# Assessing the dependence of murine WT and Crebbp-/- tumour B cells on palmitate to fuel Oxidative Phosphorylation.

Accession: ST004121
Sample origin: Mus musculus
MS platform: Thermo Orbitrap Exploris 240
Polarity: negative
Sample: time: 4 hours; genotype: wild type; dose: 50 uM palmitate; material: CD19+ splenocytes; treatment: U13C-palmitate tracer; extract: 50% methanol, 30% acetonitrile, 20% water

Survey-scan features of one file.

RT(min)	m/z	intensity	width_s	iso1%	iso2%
1.31	788.522	4.0e5	17	71	-
1.31	834.609	3.7e5	18	-	-
1.31	473.283	3.4e5	12	-	-
1.31	313.079	3.4e5	12	-	-
1.31	740.525	3.4e5	16	70	-
1.31	808.594	3.1e5	18	-	-
1.31	353.200	2.9e5	9	-	-
1.31	816.539	2.8e5	15	-	-
1.31	339.327	2.4e5	10	-	-
1.31	824.647	2.3e5	18	-	-
1.31	852.576	2.2e5	9	-	-
1.31	211.081	2.0e5	6	-	-
1.31	431.338	1.8e5	17	-	-
1.31	653.302	1.8e5	12	-	-
1.31	433.155	1.5e5	10	-	-
1.31	381.232	1.4e5	8	-	-
1.31	326.234	1.4e5	9	-	-
1.31	447.064	1.2e5	7	-	-
1.31	82.946	1.1e5	20	-	-
1.31	281.143	1.0e5	4	-	-
1.31	447.134	9.9e4	8	-	-
1.31	752.524	9.6e4	10	-	-
1.31	736.492	9.3e4	16	-	-
1.31	882.610	9.0e4	7	-	-
1.31	286.306	8.7e4	5	-	-
1.31	239.093	8.4e4	10	-	-
1.31	441.252	7.2e4	10	-	-
1.32	854.592	5.7e5	20	57	-
1.32	866.556	5.5e5	16	54	-
1.32	739.512	5.4e5	17	-	-
1.32	250.145	3.6e5	10	-	-
1.32	115.030	3.1e5	6	-	-
1.32	826.663	2.8e5	20	-	-
1.32	373.045	2.6e5	11	-	-
1.32	226.930	1.6e5	20	-	-
1.32	829.580	1.6e5	16	-	-
1.32	293.176	1.6e5	18	-	-
1.32	397.226	1.5e5	8	-	-
1.32	239.129	1.4e5	11	-	-
1.32	671.143	1.3e5	6	-	-
